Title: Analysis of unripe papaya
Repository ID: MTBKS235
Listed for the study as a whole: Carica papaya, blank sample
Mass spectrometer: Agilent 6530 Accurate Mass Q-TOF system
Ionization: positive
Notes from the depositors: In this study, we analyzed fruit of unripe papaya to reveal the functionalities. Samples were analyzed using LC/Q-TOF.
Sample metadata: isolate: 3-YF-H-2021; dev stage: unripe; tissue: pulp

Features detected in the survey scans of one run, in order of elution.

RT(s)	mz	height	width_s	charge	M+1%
264	180.087	2.1e3	18	-	-
264	182.980	1.7e3	5	-	-
265	228.158	3.3e3	5	1	21
266	303.072	1.6e3	3	-	-
266	203.050	1.7e3	10	-	-
267	434.120	1.7e3	2	-	-
267	85.028	1.3e3	26	-	-
268	270.134	2.6e3	24	-	-
268	203.053	1.9e3	9	-	-
268	434.127	1.5e3	6	-	-
269	149.953	2.8e3	10	-	-
271	198.098	1.3e3	4	-	-
272	129.021	1.2e3	5	-	-
272	182.981	1.8e3	7	-	-
274	130.966	1.8e3	16	-	-
274	198.096	1.5e3	21	-	-
275	182.979	1.6e3	3	-	-
276	168.050	3.2e3	84	-	-
276	153.949	1.3e3	31	-	-
277	270.131	2.4e3	2	-	-
277	182.976	1.4e3	3	-	-
277	310.126	3.2e3	5	-	-
277	203.050	1.7e3	3	-	-
277	128.026	1.2e3	12	-	-
280	152.036	1.5e3	17	-	-
280	182.980	1.8e3	5	-	-
281	175.976	1.2e3	9	-	-
281	203.051	1.8e3	8	-	-
282	182.977	1.6e3	2	-	-
283	180.085	1.5e3	5	-	-
283	128.953	1.4e3	21	-	-
283	310.128	3.9e3	14	-	-
284	182.980	1.7e3	1	-	-
285	129.023	1.3e3	7	-	-
288	152.035	1.4e3	8	-	-
288	130.966	2.0e3	11	-	-
289	180.086	1.4e3	6	-	-
289	129.020	1.2e3	4	-	-
290	203.050	1.8e3	3	-	-
293	182.979	1.9e3	11	-	-
294	203.052	1.6e3	9	-	-
295	310.127	3.4e3	8	-	-
295	85.028	1.2e3	3	-	-
296	273.188	1.3e3	12	-	-
296	198.096	1.4e3	1	-	-
296	273.190	1.4e3	4	-	-
296	180.086	1.5e3	23	-	-
296	153.033	1.2e3	8	-	-
297	223.991	1.3e3	2	-	-
299	270.132	1.7e3	7	1	21
300	149.952	3.3e3	25	-	-
300	329.141	1.9e3	5	-	-
300	128.950	1.2e3	2	-	-
300	182.976	1.7e3	3	-	-
300	129.022	1.4e3	6	-	-
300	143.001	2.9e3	61	-	-
302	158.002	1.9e3	3	-	-
303	270.137	1.3e3	2	-	-
304	310.128	2.7e3	14	1	17
304	329.141	1.8e3	16	-	-
305	270.133	1.3e3	4	-	-
307	182.979	1.9e3	7	-	-
307	130.966	2.0e3	22	-	-
307	128.025	1.7e3	12	-	-
307	203.051	1.5e3	9	-	-
308	158.001	2.3e3	26	-	-
308	152.037	1.3e3	17	-	-
309	203.053	1.5e3	3	-	-
309	153.032	1.4e3	17	-	-
310	128.954	1.3e3	3	-	-
310	185.065	1.2e3	10	-	-
310	168.050	3.6e3	31	-	-
311	223.988	1.4e3	8	-	-
311	198.095	1.4e3	3	-	-
312	153.949	1.3e3	11	-	-
313	182.980	1.4e3	1	-	-
314	175.975	1.3e3	5	-	-
316	195.122	1.6e3	4	-	-
317	232.977	1.2e3	3	-	-
317	96.961	1.8e3	141	-	-
318	223.988	1.3e3	8	-	-
318	272.184	1.6e3	8	-	-
318	180.089	1.3e3	2	-	-
319	310.127	1.9e3	17	-	-
319	195.123	1.3e3	6	-	-
320	203.052	1.9e3	14	-	-
320	198.097	1.3e3	5	-	-
320	128.953	1.3e3	9	-	-
321	128.027	1.3e3	4	-	-
321	130.965	1.9e3	10	-	-
323	329.142	1.5e3	7	-	-
324	223.989	1.5e3	9	-	-
325	145.050	1.2e3	9	-	-
327	128.024	1.2e3	11	-	-
328	129.021	1.3e3	13	-	-
329	140.955	1.3e3	1	-	-
329	131.048	1.4e3	12	-	-
330	168.052	3.5e3	7	-	-
331	152.037	1.4e3	23	-	-
331	121.080	1.2e3	2	-	-
